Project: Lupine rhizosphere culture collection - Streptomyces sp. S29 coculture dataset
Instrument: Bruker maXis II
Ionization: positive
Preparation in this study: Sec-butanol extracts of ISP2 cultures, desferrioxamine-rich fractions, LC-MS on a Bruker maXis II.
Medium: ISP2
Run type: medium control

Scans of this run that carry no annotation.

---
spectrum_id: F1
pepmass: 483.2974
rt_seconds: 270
mz: [99.0692,115.0622,117.0777,118.0808,157.1044,175.1126,176.1157,233.1477,234.1507,291.1830,483.2973]
rel: [2,9,100,7,3,55,5,15,2,3,4]

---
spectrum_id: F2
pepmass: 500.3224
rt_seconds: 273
mz: [115.0623,117.0777,118.0809,157.1042,175.1127,176.1164,233.1476,234.1511,251.1560,291.1827,292.1864,349.2180,483.2974,484.2999,485.3026,500.3212]
rel: [11,100,7,3,88,9,33,5,3,13,3,3,34,9,2,7]

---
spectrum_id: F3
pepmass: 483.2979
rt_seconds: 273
mz: [101.0846,115.0621,117.0777,118.0810,157.1048,175.1127,176.1156,233.1479,291.1831,483.2977]
rel: [2,9,100,6,2,51,4,14,3,2]

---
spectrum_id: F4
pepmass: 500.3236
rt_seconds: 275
mz: [101.0841,115.0622,117.0777,118.0807,157.1044,173.0985,175.1127,176.1161,233.1478,234.1511,251.1563,291.1839,349.2196,483.2975,484.3024,500.3216]
rel: [2,11,100,3,3,2,100,12,41,6,2,15,3,37,10,8]

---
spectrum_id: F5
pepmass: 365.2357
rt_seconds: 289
mz: [95.0749,109.0899,126.0382,152.0400,240.2046,241.2065,262.1835,263.1881,307.2366,308.2401,321.2538,363.1224,365.2355]
rel: [2,1,24,1,5,1,23,4,34,4,1,1,100]

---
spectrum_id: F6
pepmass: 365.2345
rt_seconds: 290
mz: [95.0751,109.0888,117.0776,126.0383,127.0415,155.1264,183.1508,240.2044,241.2080,262.1838,263.1873,264.1883,307.2364,308.2400,321.2517,362.2246,365.2352]
rel: [2,1,1,26,1,1,1,7,1,25,4,1,35,6,1,1,100]

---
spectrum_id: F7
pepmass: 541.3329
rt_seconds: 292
mz: [97.0548,99.0700,101.0844,102.0558,105.0214,109.0903,110.0590,115.0627,117.0779,118.0346,118.0802,123.1033,133.0493,133.0704,137.1164,140.0527,143.0999,157.1046,159.1181,175.1130,176.1187,177.0908,185.1277,233.1473,240.2049,291.1847,309.1540,349.2181,365.2377,398.0682,407.2558,538.2437,539.1837,539.2197,539.2600,539.3797]
rel: [4,5,5,5,6,5,5,9,100,5,5,13,7,31,7,5,5,11,4,73,5,16,5,28,5,11,4,4,7,4,5,6,11,6,4,6]

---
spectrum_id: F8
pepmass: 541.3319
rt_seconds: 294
mz: [99.0691,101.0843,115.0625,117.0778,118.0801,133.0704,157.1039,175.1128,176.1158,233.1482,291.1831,349.2174,539.1837,539.2330,541.3333]
rel: [3,5,11,100,4,4,3,75,9,29,8,5,2,3,7]

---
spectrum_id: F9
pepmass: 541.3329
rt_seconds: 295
mz: [101.0846,115.0625,117.0777,118.0811,157.1041,175.1126,176.1162,233.1479,291.1834,349.2174,541.3340]
rel: [3,10,100,4,4,61,6,19,6,3,5]

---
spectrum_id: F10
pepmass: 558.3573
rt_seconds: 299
mz: [97.0540,115.0622,117.0777,118.0801,133.0708,157.1048,159.1193,175.1128,176.1157,233.1479,234.1520,267.1405,291.1833,292.1874,349.2190,350.2209,407.2553,483.2946,541.3325,542.3359,543.3389,558.3572]
rel: [2,16,100,5,5,3,3,100,7,45,6,2,22,3,8,2,4,2,59,16,3,24]

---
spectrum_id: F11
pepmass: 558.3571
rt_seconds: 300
mz: [101.0844,115.0622,117.0775,118.0804,133.0704,157.1043,159.1190,173.0973,175.1126,176.1158,233.1479,234.1505,291.1825,292.1871,349.2177,407.2518,541.3323,542.3348,543.3350,558.3574]
rel: [3,15,100,5,4,3,3,3,97,11,51,5,19,2,9,3,55,19,3,23]

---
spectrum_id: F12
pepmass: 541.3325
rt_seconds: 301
mz: [101.0842,115.0625,117.0776,118.0809,133.0706,157.1050,175.1127,176.1160,233.1480,234.1517,291.1826,541.3318]
rel: [3,16,100,8,2,4,73,6,23,3,6,4]

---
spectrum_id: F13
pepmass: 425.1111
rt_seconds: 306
mz: [98.9656,105.0584,107.0281,107.0752,110.0585,119.0360,121.0144,121.0524,123.0274,133.0496,140.0520,147.0637,157.0831,158.9456,175.0917,176.0960,203.0094,219.0539,223.1247,307.0617,309.0410,331.0947,332.1010,337.0306,341.1330,350.9480,357.0736,363.1169,365.0954,369.0545,375.0795,393.0876,394.0913,422.0429,423.1502,423.1838]
rel: [3,5,3,4,4,3,3,3,5,19,5,4,14,5,100,13,5,3,3,15,3,12,4,4,3,3,4,4,4,3,4,10,3,3,3,7]

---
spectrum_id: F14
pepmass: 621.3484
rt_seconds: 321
mz: [117.0777,175.1129,233.1476,274.8998,321.2025,322.2067,331.9168,349.9238,393.9244,455.9376,539.9460,557.9507,600.3708,601.3734,617.3939,619.3118,621.3474]
rel: [2,2,1,1,7,1,1,1,1,1,1,1,2,1,2,1,100]

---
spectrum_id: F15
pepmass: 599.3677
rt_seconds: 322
mz: [115.0618,117.0776,118.0811,133.0714,175.1128,176.1157,233.1481,234.1514,291.1833,321.2032,349.2180,597.2216,599.3673]
rel: [11,100,6,3,64,7,23,3,11,7,5,2,6]

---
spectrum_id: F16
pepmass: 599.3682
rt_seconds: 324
mz: [99.0694,101.0848,115.0624,117.0779,118.0808,133.0701,157.1042,159.1199,173.0971,175.1127,176.1161,233.1481,234.1501,291.1841,309.1918,321.2030,349.2172,597.2232,599.3690]
rel: [2,3,18,100,5,2,6,3,2,74,12,26,3,9,2,3,4,2,8]

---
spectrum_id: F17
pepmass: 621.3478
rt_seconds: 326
mz: [117.0775,133.0706,175.1128,176.1156,233.1486,234.1499,331.9153,393.9257,445.2812,539.9427,600.3715,617.3939,621.3476]
rel: [2,1,2,1,1,1,1,1,1,1,2,1,100]

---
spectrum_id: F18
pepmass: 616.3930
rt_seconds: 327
mz: [95.0761,101.0850,115.0622,117.0774,118.0811,125.0807,133.0709,135.1013,137.0797,137.1164,139.0579,158.9440,173.0981,175.1133,176.1150,177.1298,233.1486,234.1526,235.1543,267.1416,291.1843,309.1900,320.1500,321.2035,349.2179,371.1772,407.2527,513.2479,571.3001,599.3679,600.3713,601.3719,612.4429,613.2739,614.2841,616.3924]
rel: [6,7,24,100,6,5,11,6,4,4,5,8,7,92,14,4,40,8,4,4,28,4,4,5,9,5,10,3,4,76,20,4,5,6,5,58]

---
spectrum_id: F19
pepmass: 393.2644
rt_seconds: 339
mz: [95.0751,98.9730,99.0322,107.0284,109.0882,111.1040,119.0711,120.0638,126.0383,127.0417,129.0555,130.9900,139.0586,145.0831,149.0061,163.0567,163.0965,167.0161,176.9697,183.1510,219.1111,268.2320,284.0773,290.2117,291.2160,310.1982,335.2644,336.2674,350.2806,350.9474,373.2527,390.2116,391.1286,391.1606,391.1992,393.2636]
rel: [1,1,1,1,1,1,1,1,14,1,1,1,1,1,14,1,1,4,1,1,1,4,1,18,3,1,23,4,1,1,1,2,1,1,1,100]

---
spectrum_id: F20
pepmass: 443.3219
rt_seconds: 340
mz: [95.0746,97.0539,107.0284,107.0734,109.0885,111.1048,119.0716,121.0873,123.1038,125.0832,133.0500,133.0862,135.1006,139.0951,142.0598,143.0887,151.1301,153.1099,157.1045,177.1438,233.1982,251.2081,265.2229,269.2160,270.2216,283.2299,284.2335,287.2248,301.2389,385.1215,407.3026,425.3146,440.2589,441.1716,441.2460,443.3223]
rel: [55,22,18,53,34,15,10,35,12,30,11,12,24,20,9,14,11,23,16,12,16,24,25,78,15,100,17,20,31,9,17,22,9,35,15,63]

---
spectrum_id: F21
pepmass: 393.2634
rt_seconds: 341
mz: [95.0742,98.9729,107.0293,109.0884,110.0596,119.0720,121.0511,122.0552,123.1024,126.0381,133.0853,142.9947,144.9407,149.0070,150.0095,156.0590,162.0705,163.1298,167.0144,168.9066,185.1303,268.2327,269.2372,290.2124,291.2148,335.2653,336.2678,349.2777,350.9502,353.1319,390.2113,390.2675,391.1638,391.2025,391.3252,393.2635]
rel: [2,1,1,1,3,1,1,1,1,17,2,1,1,9,2,1,1,1,1,1,1,5,1,25,4,19,4,1,1,1,1,1,1,1,2,100]

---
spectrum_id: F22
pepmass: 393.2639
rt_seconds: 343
mz: [98.9730,105.0583,107.0281,107.0739,110.0589,120.9744,121.0153,123.0311,123.1041,126.0380,131.0715,133.0702,139.0954,143.0699,149.0061,150.0110,152.0431,156.0603,157.0245,157.0665,158.9447,176.9707,188.0519,268.2335,290.2122,291.2157,335.2648,336.2668,348.9490,349.2768,350.9461,390.2124,390.2890,391.0413,391.1979,393.2637]
rel: [2,2,1,1,8,1,1,2,1,18,2,1,2,1,28,3,2,3,1,1,2,3,1,3,22,3,26,4,1,2,1,2,1,2,3,100]

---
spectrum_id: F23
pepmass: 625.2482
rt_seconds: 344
mz: [97.0902,107.0731,109.0893,125.0820,125.9768,126.0841,133.0715,135.0668,147.0993,171.0824,211.0685,227.1008,228.1028,290.8938,331.9161,351.9205,393.9246,397.1749,398.1803,409.2628,415.1857,415.9239,416.1873,417.1892,427.2719,437.1637,445.2799,475.9400,539.9457,567.2510,568.2546,569.2557,586.2647,621.9582,622.9607,625.2483]
rel: [5,1,1,5,1,1,1,1,1,3,2,3,2,1,1,1,2,1,1,1,3,1,3,1,2,3,1,1,1,1,3,1,3,39,4,100]

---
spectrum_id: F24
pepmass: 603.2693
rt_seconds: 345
mz: [97.0904,98.0924,101.0845,105.0582,107.0736,109.0892,111.0684,121.0872,125.0817,126.0853,133.0715,135.0642,143.0903,153.0732,154.0766,158.9476,171.0817,189.0901,227.1014,228.1052,245.1083,267.1398,379.1680,397.1765,398.1800,415.1847,416.1891,417.1936,549.2436,550.2473,567.2524,568.2543,569.2582,585.2597,586.2621,587.2661]
rel: [41,7,3,3,22,4,4,3,65,6,5,5,4,24,2,3,27,5,72,10,4,3,8,62,14,100,16,4,15,5,58,18,3,55,15,6]

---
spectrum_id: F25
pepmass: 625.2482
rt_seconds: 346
mz: [97.0900,107.0739,125.0816,125.9767,135.0633,158.9450,171.0814,211.0679,227.1019,228.1059,269.9062,287.9175,290.8924,323.2161,331.9153,335.2163,351.9186,393.9231,397.1745,398.1792,413.9294,416.1888,427.2724,437.1655,455.9379,475.9426,477.9333,539.9460,568.2539,586.2646,621.3118,621.3469,621.9584,622.3136,622.9600,625.2486]
rel: [2,4,8,3,3,2,5,3,4,3,3,2,3,2,3,2,2,3,2,2,3,4,5,3,3,2,3,4,4,3,3,2,92,3,11,100]

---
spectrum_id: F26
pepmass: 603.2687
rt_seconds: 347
mz: [97.0910,98.0946,105.0571,107.0721,109.0887,125.0816,133.0710,135.0643,151.1312,153.0735,155.0792,158.9460,171.0809,177.0912,189.0897,227.1013,335.2169,337.0658,357.0114,397.1776,398.1798,415.1842,416.1887,417.1944,446.3498,466.2125,498.1483,549.2435,567.2507,568.2552,585.2606,586.2639,599.2881,600.3477,601.2662,601.3149]
rel: [39,8,8,8,13,82,25,9,9,20,7,17,18,12,10,88,12,26,7,58,8,100,27,7,10,7,7,24,47,34,47,33,14,7,9,12]

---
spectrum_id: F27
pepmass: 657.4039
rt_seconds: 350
mz: [99.0678,107.0747,107.9540,109.0879,111.0300,115.0637,117.0778,118.0813,125.0819,133.0704,137.1164,147.0995,157.1043,158.9462,173.0981,175.0770,175.1130,176.1177,227.1029,233.1486,234.1505,267.1406,291.1826,292.1867,323.2202,337.0652,349.2149,373.1396,375.1717,407.2554,453.1889,653.1755,653.3001,655.2646,655.2892,657.4053]
rel: [9,5,5,6,4,14,100,4,6,9,4,4,4,8,3,3,83,7,4,30,5,4,9,4,5,7,6,4,4,4,3,3,5,4,3,10]

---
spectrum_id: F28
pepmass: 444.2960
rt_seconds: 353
mz: [95.0748,97.0541,107.0285,107.0733,109.0886,120.0686,133.0861,144.0626,158.9461,175.1028,191.0720,197.1077,244.1039,270.1188,285.1526,307.1540,326.2101,366.2737,378.2727,380.2871,381.2906,382.3025,384.2821,385.2862,393.2357,405.2929,408.2804,409.2813,426.2880,427.2892,428.2974,429.2516,441.1723,442.2534,442.3165,444.2964]
rel: [2,1,1,1,1,1,1,1,2,1,2,1,1,2,1,1,1,5,3,13,4,5,33,10,1,1,13,3,27,8,2,2,1,1,2,100]

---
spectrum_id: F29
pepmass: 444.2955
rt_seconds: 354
mz: [105.0583,107.0729,109.0880,119.0738,121.0862,126.9384,133.0501,133.0708,135.1006,137.1158,140.0518,149.0652,158.9462,163.0923,185.1316,267.1284,270.1172,307.1569,312.1568,366.2745,378.2727,380.2874,381.2903,382.3012,384.2818,385.2838,386.2915,408.2788,409.2809,425.2927,426.2876,427.2912,428.2956,442.2550,442.3172,444.2961]
rel: [3,2,3,2,2,1,2,2,2,2,2,2,4,1,2,2,2,1,2,3,3,19,6,8,36,7,2,20,4,2,29,13,2,1,3,100]

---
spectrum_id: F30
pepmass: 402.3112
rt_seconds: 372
mz: [95.0748,283.2304,284.2333,285.2371,402.3115]
rel: [3,100,17,3,79]

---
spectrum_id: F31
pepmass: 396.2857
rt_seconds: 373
mz: [99.1063,109.0882,115.0228,119.0714,120.9733,121.0872,126.9387,129.0371,133.0710,134.0751,135.1020,141.1459,145.0851,151.0793,158.9451,173.1103,177.0145,177.0912,185.1103,195.0774,195.0978,221.1126,227.0996,229.1906,239.1210,240.1260,273.2116,284.9158,335.2390,379.2627,380.2647,381.2700,393.1761,393.2523,394.2156,394.2487]
rel: [5,4,4,4,5,4,6,6,97,5,4,12,4,9,6,4,4,30,4,4,10,6,4,4,82,6,7,6,6,100,17,12,7,4,5,4]

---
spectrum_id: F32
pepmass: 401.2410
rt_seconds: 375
mz: [95.0750,158.9457,283.2305,284.2340,381.2719,401.2408]
rel: [1,1,20,4,1,100]

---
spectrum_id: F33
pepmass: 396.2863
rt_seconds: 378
mz: [133.0705,134.0741,135.0863,141.1478,151.0791,177.0912,178.0947,185.1686,195.0995,221.1136,229.1896,239.1212,240.1244,273.2099,335.2410,379.2618,380.2653,381.2675,394.2108,396.2888]
rel: [86,6,2,15,7,31,2,7,6,4,8,68,6,4,3,100,17,3,2,2]

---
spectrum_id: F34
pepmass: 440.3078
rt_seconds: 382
mz: [95.0745,117.0784,133.0705,134.0738,140.0523,141.1475,177.0919,178.0945,185.1696,195.0996,221.1129,229.1896,239.1216,273.2113,274.2139,283.1425,284.1464,335.2419,379.2635,423.2832,424.2869,425.2899,440.3077]
rel: [3,3,61,4,2,17,35,2,8,4,7,16,4,7,2,44,4,4,5,100,25,4,5]

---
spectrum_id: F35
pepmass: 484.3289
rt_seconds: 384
mz: [95.0749,97.0889,117.0777,133.0707,134.0742,141.1477,177.0918,178.0945,185.1694,221.1124,229.1899,230.1931,239.1203,265.1337,273.2115,283.1418,309.1554,327.1638,328.1659,349.0222,379.2618,423.2840,467.3042,468.3072,469.3097,484.3296]
rel: [2,2,5,65,6,11,40,4,9,9,13,4,3,4,16,6,3,29,7,2,3,4,100,28,5,26]

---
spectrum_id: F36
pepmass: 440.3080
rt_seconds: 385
mz: [95.0746,105.0588,107.0738,115.0233,117.0781,119.0722,133.0705,134.0745,141.1480,149.0057,150.0096,151.0801,158.9452,162.8872,177.0914,178.0947,185.1691,195.1005,221.0544,221.1139,229.1894,230.1932,239.1199,265.1329,273.2111,274.2139,283.1428,284.1460,293.1043,297.1693,380.2669,421.3103,423.2836,424.2861,425.2902,440.3076]
rel: [3,3,3,3,7,3,84,7,17,12,3,3,5,3,45,3,12,7,3,5,13,3,6,3,6,3,50,6,3,4,2,3,100,19,4,10]

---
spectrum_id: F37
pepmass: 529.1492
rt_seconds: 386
mz: [97.0911,105.0216,107.0285,115.0414,117.0566,117.0775,118.0591,122.0459,133.0707,141.1475,158.9458,177.0918,178.0946,185.1683,221.1128,229.1898,238.0954,260.0755,265.1360,273.2095,283.1416,292.0606,293.0644,371.1846,423.2835,467.3077,511.3252,512.3286,513.3302,527.2750,529.1486]
rel: [1,11,1,1,13,1,1,4,17,3,1,9,2,3,4,3,5,5,2,4,1,41,6,6,1,1,23,8,2,1,100]

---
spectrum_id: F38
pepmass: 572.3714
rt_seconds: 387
mz: [97.0888,99.1067,107.0724,107.9544,117.0759,133.0707,141.1483,143.0529,145.0840,158.9467,161.0969,177.0913,178.0934,185.1689,205.1193,221.1134,229.1890,243.1074,265.1364,273.2104,289.1317,297.1681,309.1541,320.8255,349.0188,411.1259,412.2976,415.2060,416.2037,511.3243,555.3466,556.3491,557.3525,569.2325,569.2848,572.3712]
rel: [3,2,2,3,3,40,7,2,3,8,3,25,4,7,4,14,15,4,3,8,3,15,4,4,4,2,3,10,2,4,80,26,6,2,3,100]

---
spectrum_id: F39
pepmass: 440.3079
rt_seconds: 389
mz: [117.0773,133.0706,134.0730,141.1473,149.0077,158.9460,177.0916,178.0945,185.1686,195.1001,221.1131,229.1902,230.1926,239.1193,273.2097,283.1424,284.1452,335.2421,379.2632,423.2828,424.2864,425.2898,440.3073]
rel: [3,84,6,16,2,2,42,6,8,6,7,20,3,3,9,45,8,2,5,100,24,4,7]

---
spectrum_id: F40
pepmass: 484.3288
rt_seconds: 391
mz: [117.0773,133.0706,134.0741,141.1478,161.0977,177.0914,178.0958,185.1685,195.1010,221.1134,229.1891,230.1940,239.1226,265.1335,273.2116,309.1547,327.1633,328.1665,378.1042,392.1568,407.1789,423.2809,435.2095,436.2147,437.2179,450.2275,451.2357,465.2007,466.2021,467.3040,468.3078,469.3093,480.2725,481.2743,482.2766,484.3276]
rel: [5,65,4,20,3,32,4,19,3,10,21,3,3,3,12,4,30,5,3,4,4,4,9,25,8,3,4,15,8,100,23,4,79,15,4,18]
